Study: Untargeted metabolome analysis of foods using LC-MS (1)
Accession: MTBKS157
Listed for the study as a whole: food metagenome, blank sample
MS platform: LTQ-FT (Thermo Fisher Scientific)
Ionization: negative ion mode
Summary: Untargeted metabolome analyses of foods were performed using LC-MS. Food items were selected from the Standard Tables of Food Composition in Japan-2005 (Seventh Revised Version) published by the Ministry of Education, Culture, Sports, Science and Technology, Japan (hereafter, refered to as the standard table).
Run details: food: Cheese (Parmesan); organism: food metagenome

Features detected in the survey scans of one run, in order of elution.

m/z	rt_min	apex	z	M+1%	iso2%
520.910	11.04	4.0e4	-	-	-
561.987	11.04	3.9e4	-	-	-
426.012	11.04	3.8e4	-	-	-
1066.251	11.04	3.7e4	-	-	-
358.025	11.04	3.6e4	-	-	-
222.050	11.04	3.0e4	-	-	-
222.049	11.04	2.9e4	-	-	-
290.037	11.04	2.8e4	-	-	-
753.068	11.04	1.9e4	-	-	-
449.006	11.04	1.8e4	-	-	-
1021.257	11.04	1.7e4	-	-	-
682.980	11.04	1.7e4	-	-	-
381.018	11.04	1.5e4	-	-	-
588.897	11.07	4.6e4	-	-	-
475.007	11.10	5.0e4	-	-	-
578.869	11.10	3.6e4	-	-	-
407.019	11.10	3.0e4	-	-	-
424.963	11.10	2.9e4	-	-	-
841.134	11.10	2.6e4	-	-	-
451.072	11.10	1.6e4	-	-	-
422.798	11.10	1.2e4	-	-	-
789.199	11.14	4.9e4	-	-	-
1122.374	11.14	4.4e4	-	-	-
1127.651	11.14	4.4e4	-	-	-
481.137	11.14	4.2e4	-	-	-
1125.886	11.14	4.0e4	-	-	-
552.450	11.14	4.0e4	-	-	-
1104.855	11.14	3.0e4	-	-	-
480.494	11.14	2.6e4	-	-	-
296.890	11.14	2.4e4	-	-	-
460.376	11.14	2.2e4	-	-	-
520.216	11.14	1.8e4	-	-	-
959.688	11.18	6.0e4	-	-	-
1120.626	11.18	5.9e4	-	-	-
677.027	11.18	5.7e4	-	-	-
561.199	11.18	5.6e4	-	-	-
1124.128	11.18	5.3e4	-	-	-
747.095	11.18	5.3e4	-	-	-
748.650	11.18	5.2e4	-	-	-
610.571	11.18	4.3e4	-	-	-
613.696	11.18	3.7e4	-	-	-
845.085	11.18	3.6e4	-	-	-
839.172	11.18	3.5e4	-	-	-
674.488	11.18	3.2e4	-	-	-
966.131	11.18	3.0e4	-	-	-
483.075	11.18	2.9e4	-	-	-
671.969	11.18	2.9e4	-	-	-
552.416	11.18	2.8e4	-	-	-
288.859	11.18	2.5e4	-	-	-
751.778	11.18	2.5e4	-	-	-
564.723	11.18	2.4e4	-	-	-
562.516	11.18	2.4e4	-	-	-
1129.422	11.18	2.3e4	-	-	-
520.341	11.18	2.1e4	-	-	-
611.609	11.18	2.0e4	-	-	-
550.780	11.18	1.9e4	-	-	-
1118.883	11.18	1.9e4	-	-	-
480.815	11.18	1.8e4	-	-	-
564.280	11.18	1.8e4	-	-	-
364.877	11.18	1.5e4	-	-	-
449.382	11.18	1.4e4	-	-	-
522.230	11.18	1.3e4	-	-	-
228.903	11.18	1.3e4	-	-	-
520.969	11.18	1.3e4	-	-	-
563.838	11.22	4.6e4	-	-	-
590.677	11.22	4.1e4	-	-	-
424.957	11.22	3.0e4	-	-	-
1343.902	11.22	3.0e4	-	-	-
1354.017	11.22	2.9e4	-	-	-
559.454	11.22	2.8e4	-	-	-
479.853	11.22	2.7e4	-	-	-
286.862	11.22	2.4e4	-	-	-
608.738	11.22	2.1e4	-	-	-
592.675	11.22	1.9e4	-	-	-
414.804	11.22	1.9e4	-	-	-
728.678	11.22	1.8e4	-	-	-
354.849	11.22	1.8e4	-	-	-
450.790	11.22	1.7e4	-	-	-
527.076	11.22	1.6e4	-	-	-
448.541	11.22	1.5e4	-	-	-
356.846	11.22	1.4e4	-	-	-
212.021	11.22	1.3e4	-	-	-
1381.058	11.25	3.8e4	-	-	-
588.680	11.25	3.4e4	-	-	-
346.817	11.25	3.4e4	-	-	-
530.722	11.25	3.1e4	-	-	-
472.763	11.25	3.0e4	-	-	-
588.782	11.25	2.9e4	-	-	-
646.639	11.25	2.8e4	-	-	-
892.598	11.25	2.1e4	-	-	-
516.234	11.25	2.1e4	-	-	-
646.740	11.25	1.9e4	-	-	-
913.515	11.25	1.8e4	-	-	-
406.773	11.25	1.8e4	-	-	-
571.798	11.25	1.7e4	-	-	-
612.761	11.25	1.7e4	-	-	-
890.601	11.25	1.5e4	-	-	-
726.680	11.25	1.3e4	-	-	-
517.472	11.25	1.2e4	-	-	-
789.186	11.28	5.2e4	-	-	-
814.480	11.28	4.3e4	-	-	-
462.734	11.28	4.2e4	-	-	-
424.952	11.28	4.0e4	-	-	-
812.483	11.28	3.8e4	-	-	-
847.075	11.28	3.7e4	-	-	-
563.767	11.28	3.7e4	-	-	-
886.564	11.28	3.4e4	-	-	-
460.366	11.28	3.3e4	-	-	-
852.381	11.28	3.3e4	-	-	-
464.731	11.28	3.1e4	-	-	-
878.575	11.28	3.0e4	-	-	-
920.712	11.28	2.8e4	-	-	-
810.486	11.28	2.7e4	-	-	-
816.477	11.28	2.7e4	-	-	-
737.642	11.28	2.3e4	-	-	-
368.295	11.28	2.3e4	-	-	-
576.654	11.28	2.2e4	-	-	-
503.811	11.28	2.2e4	-	-	-
623.722	11.28	2.1e4	-	-	-
824.507	11.28	2.1e4	-	-	-
402.779	11.28	1.8e4	-	-	-
590.779	11.28	1.8e4	-	-	-
745.546	11.28	1.8e4	-	-	-
650.632	11.28	1.7e4	-	-	-
670.717	11.28	1.7e4	-	-	-
677.686	11.28	1.5e4	-	-	-
516.729	11.28	1.5e4	-	-	-
449.944	11.28	1.5e4	-	-	-
642.601	11.28	1.3e4	-	-	-
818.473	11.28	1.3e4	-	-	-
684.496	11.28	1.3e4	-	-	-
735.644	11.28	1.2e4	-	-	-
610.764	11.28	1.2e4	-	-	-
915.513	11.28	1.1e4	-	-	-
552.430	11.31	4.9e4	-	-	-
970.295	11.31	4.5e4	-	-	-
621.725	11.31	3.9e4	-	-	-
674.511	11.31	3.9e4	-	-	-
619.728	11.31	3.9e4	-	-	-
640.604	11.31	3.7e4	-	-	-
686.536	11.31	3.6e4	-	-	-
648.737	11.31	3.6e4	-	-	-
688.533	11.31	3.6e4	-	-	-
846.079	11.31	3.6e4	-	-	-
582.646	11.31	3.2e4	-	-	-
561.770	11.31	3.1e4	-	-	-
460.360	11.31	2.9e4	-	-	-
966.302	11.31	2.7e4	-	-	-
443.855	11.31	2.4e4	-	-	-
344.820	11.31	2.4e4	-	-	-
854.378	11.31	2.4e4	-	-	-
445.852	11.31	2.2e4	-	-	-
447.849	11.31	1.9e4	-	-	-
505.808	11.31	1.8e4	-	-	-
650.734	11.31	1.8e4	-	-	-
480.173	11.31	1.8e4	-	-	-
746.492	11.31	1.6e4	-	-	-
368.289	11.31	1.5e4	-	-	-
844.094	11.31	1.4e4	-	-	-
592.776	11.31	1.4e4	-	-	-
754.524	11.31	1.4e4	-	-	-
680.502	11.34	5.7e4	-	-	-
789.168	11.34	5.6e4	-	-	-
626.581	11.34	5.0e4	-	-	-
800.457	11.34	4.0e4	-	-	-
734.466	11.34	3.4e4	-	-	-
738.460	11.34	3.4e4	-	-	-
520.693	11.34	3.1e4	-	-	-
404.776	11.34	3.1e4	-	-	-
624.540	11.34	3.1e4	-	-	-
972.293	11.34	2.9e4	-	-	-
1104.827	11.34	2.8e4	-	-	-
910.340	11.34	2.7e4	-	-	-
912.337	11.34	2.3e4	-	-	-
974.290	11.34	2.0e4	-	-	-
624.584	11.34	2.0e4	-	-	-
614.555	11.34	1.6e4	-	-	-
679.683	11.34	1.6e4	-	-	-
647.528	11.34	1.6e4	-	-	-
982.322	11.34	1.5e4	-	-	-
793.423	11.34	1.4e4	-	-	-
390.709	11.34	1.4e4	-	-	-
818.427	11.34	1.2e4	-	-	-
891.534	11.34	1.2e4	-	-	-
622.543	11.36	6.5e4	-	-	-
790.428	11.36	6.4e4	-	-	-
800.413	11.36	5.3e4	-	-	-
630.575	11.36	5.3e4	-	-	-
506.627	11.36	5.3e4	-	-	-
278.830	11.36	5.2e4	-	-	-
968.298	11.36	4.4e4	-	-	-
556.597	11.36	4.4e4	-	-	-
498.638	11.36	4.4e4	-	-	-
456.699	11.36	4.2e4	-	-	-
574.614	11.36	3.9e4	-	-	-
388.712	11.36	3.8e4	-	-	-
338.785	11.36	3.6e4	-	-	-
450.708	11.36	3.6e4	-	-	-
632.572	11.36	3.5e4	-	-	-
334.791	11.36	3.5e4	-	-	-
